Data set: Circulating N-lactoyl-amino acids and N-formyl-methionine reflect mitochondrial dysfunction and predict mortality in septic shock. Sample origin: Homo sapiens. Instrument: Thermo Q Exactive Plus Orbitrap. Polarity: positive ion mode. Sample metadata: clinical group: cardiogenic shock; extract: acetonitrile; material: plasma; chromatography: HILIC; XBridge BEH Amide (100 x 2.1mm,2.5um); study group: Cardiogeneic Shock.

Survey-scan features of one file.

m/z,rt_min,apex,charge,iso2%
468.238,4.22,4.1e4,-,-
183.074,4.24,3.5e5,-,-
363.127,4.24,2.0e5,-,-
188.092,4.24,1.6e5,-,-
161.092,4.24,1.1e5,-,-
395.196,4.24,1.0e5,-,-
405.148,4.24,1.0e5,-,-
82.945,4.24,9.7e4,-,-
407.189,4.24,9.2e4,-,-
192.040,4.24,7.5e4,-,-
694.366,4.24,6.8e4,-,-
199.180,4.24,5.1e4,-,-
172.120,4.24,4.6e4,-,-
462.233,4.24,4.6e4,-,-
126.066,4.24,4.4e4,-,-
130.097,4.24,3.7e4,-,-
358.207,4.26,5.4e5,1,-
87.094,4.26,3.8e5,-,-
146.118,4.26,3.1e5,-,-
329.142,4.26,3.1e5,-,-
234.024,4.26,1.8e5,-,-
154.084,4.26,1.5e5,-,-
184.064,4.26,1.4e5,-,-
75.031,4.26,1.3e5,-,-
297.154,4.26,1.3e5,-,-
159.076,4.26,1.2e5,-,-
408.180,4.26,1.2e5,-,-
153.090,4.26,1.0e5,-,-
191.081,4.26,8.3e4,-,-
73.028,4.26,8.2e4,-,-
418.143,4.26,7.4e4,-,-
341.098,4.26,7.0e4,-,-
89.035,4.26,6.5e4,-,-
113.071,4.26,6.4e4,-,-
116.082,4.26,6.3e4,-,-
137.071,4.26,5.4e4,-,-
180.102,4.26,5.0e4,-,-
325.968,4.26,4.6e4,-,-
786.600,4.26,4.2e4,-,-
195.121,4.26,4.2e4,-,-
217.107,4.26,3.5e4,-,-
257.074,4.28,9.6e5,1,-
176.030,4.28,7.2e5,-,-
314.181,4.28,5.3e5,-,-
273.048,4.28,3.4e5,-,-
492.223,4.28,3.4e5,-,-
371.032,4.28,2.0e5,-,-
366.187,4.28,1.6e5,-,-
181.046,4.28,1.4e5,-,-
117.114,4.28,1.4e5,-,-
248.043,4.28,8.1e4,-,-
224.064,4.28,7.0e4,-,-
111.092,4.28,4.9e4,-,-
283.033,4.30,8.7e5,1,6
217.068,4.30,2.1e5,-,-
132.066,4.30,1.9e5,-,-
90.055,4.30,1.5e5,-,-
640.369,4.30,1.4e5,-,-
230.139,4.30,1.2e5,-,-
97.076,4.30,1.0e5,-,-
286.114,4.30,9.2e4,-,-
442.117,4.30,7.4e4,-,-
268.056,4.30,7.0e4,-,-
93.065,4.30,6.2e4,-,-
565.261,4.30,4.2e4,-,-
225.207,4.30,4.0e4,-,-
404.958,4.30,4.0e4,-,-
289.041,4.32,6.3e5,1,-
277.105,4.32,4.1e5,1,-
270.155,4.32,4.1e5,-,-
253.128,4.32,4.1e5,-,-
245.077,4.32,3.8e5,-,-
337.114,4.32,3.1e5,-,-
533.110,4.32,1.9e5,-,-
275.110,4.32,1.3e5,-,-
240.084,4.32,1.2e5,-,-
255.123,4.32,1.1e5,-,-
147.048,4.32,1.0e5,-,-
192.102,4.32,9.6e4,-,-
555.092,4.32,9.2e4,-,-
209.056,4.32,9.1e4,-,-
305.015,4.32,8.7e4,-,-
189.124,4.32,8.7e4,-,-
174.112,4.32,8.4e4,-,-
188.061,4.32,5.8e4,-,-
155.045,4.32,5.7e4,-,-
214.090,4.32,4.7e4,-,-
223.108,4.32,4.3e4,-,-
263.139,4.34,3.8e5,1,-
473.064,4.34,2.1e5,-,-
225.098,4.34,6.1e4,-,-
164.074,4.34,5.0e4,-,-
553.004,4.34,4.5e4,-,-
137.069,4.36,4.8e5,-,-
258.074,4.36,2.8e5,-,-
215.064,4.36,1.7e5,-,-
495.046,4.36,1.3e5,-,-
160.043,4.36,1.0e5,-,-
618.385,4.36,9.0e4,1,-
119.086,4.36,4.6e4,-,-
386.124,4.36,4.5e4,-,-
146.027,4.36,4.0e4,-,-
122.081,4.38,1.1e6,-,-
209.102,4.38,5.7e5,-,-
268.090,4.38,2.8e5,-,-
231.084,4.38,2.8e5,-,-
413.018,4.38,2.0e5,-,-
159.113,4.38,1.6e5,-,-
467.178,4.38,1.2e5,-,-
434.999,4.38,8.9e4,-,-
134.118,4.38,7.7e4,-,-
381.106,4.38,6.9e4,-,-
286.107,4.38,6.4e4,-,-
124.076,4.38,5.7e4,-,-
96.922,4.38,5.1e4,-,-
397.079,4.38,5.0e4,-,-
288.181,4.38,5.0e4,-,-
606.348,4.38,4.4e4,-,-
144.928,4.38,3.6e4,-,-
638.354,4.38,3.5e4,-,-
100.076,4.40,1.0e6,-,-
80.050,4.40,6.0e5,1,-
165.014,4.40,4.5e5,-,-
159.149,4.40,3.1e5,-,-
277.089,4.40,1.6e5,-,-
291.070,4.40,1.6e5,-,-
279.134,4.40,9.8e4,-,-
284.064,4.40,7.8e4,-,-
223.169,4.40,7.0e4,-,-
135.044,4.40,6.3e4,-,-
616.369,4.40,5.3e4,-,-
87.055,4.40,4.5e4,-,-
221.092,4.42,9.9e5,-,-
187.058,4.42,7.4e5,-,-
243.074,4.42,3.9e5,-,-
160.097,4.42,3.9e5,-,-
152.071,4.42,3.0e5,-,-
228.994,4.42,2.4e5,-,-
296.170,4.42,1.9e5,-,-
194.065,4.42,1.6e5,-,-
182.082,4.42,1.5e5,-,-
274.165,4.42,1.2e5,-,-
164.071,4.42,1.1e5,-,-
237.087,4.42,1.1e5,-,-
172.083,4.42,1.0e5,-,-
382.071,4.42,9.2e4,-,-
210.039,4.42,8.6e4,-,-
107.967,4.42,8.1e4,-,-
632.399,4.42,7.8e4,-,-
483.172,4.42,7.0e4,-,-
203.032,4.42,6.3e4,-,-
440.030,4.42,6.3e4,-,-
259.048,4.42,6.1e4,-,-
200.092,4.42,5.7e4,-,-
259.069,4.42,5.5e4,-,-
418.047,4.42,5.5e4,-,-
99.044,4.42,5.2e4,-,-
175.087,4.42,5.0e4,-,-
584.259,4.42,4.5e4,-,-
138.066,4.42,4.2e4,-,-
221.045,4.44,9.5e5,1,-
199.063,4.44,8.9e5,1,-
337.176,4.44,3.9e5,1,-
329.142,4.44,3.6e5,-,-
220.108,4.44,3.0e5,1,-
80.948,4.44,2.9e5,-,-
174.050,4.44,2.6e5,-,-
188.128,4.44,1.8e5,-,-
234.024,4.44,1.8e5,-,-
115.075,4.44,1.7e5,-,-
158.081,4.44,1.5e5,-,-
188.176,4.44,1.5e5,-,-
319.165,4.44,1.3e5,-,-
275.124,4.44,1.3e5,-,-
197.078,4.44,1.3e5,-,-
297.106,4.44,1.2e5,-,-
265.056,4.44,1.2e5,-,-
173.129,4.44,1.2e5,-,-
99.067,4.44,1.1e5,-,-
82.065,4.44,1.0e5,-,-
237.019,4.44,1.0e5,-,-
243.134,4.44,9.8e4,-,-
348.238,4.44,9.3e4,-,-
171.113,4.44,7.0e4,-,-
236.021,4.44,6.9e4,-,-
97.065,4.44,6.6e4,-,-
760.582,4.44,6.0e4,-,-
266.106,4.44,5.6e4,-,-
203.081,4.44,5.5e4,-,-
586.358,4.44,5.4e4,-,-
136.062,4.44,5.4e4,-,-
341.098,4.44,5.1e4,-,-
318.090,4.44,4.8e4,-,-
783.571,4.44,4.8e4,-,-
344.912,4.44,4.7e4,-,-
117.066,4.44,4.1e4,-,-
206.067,4.44,4.0e4,-,-
178.035,4.44,4.0e4,-,-
205.155,4.44,3.9e4,-,-
88.039,4.44,3.6e4,-,-
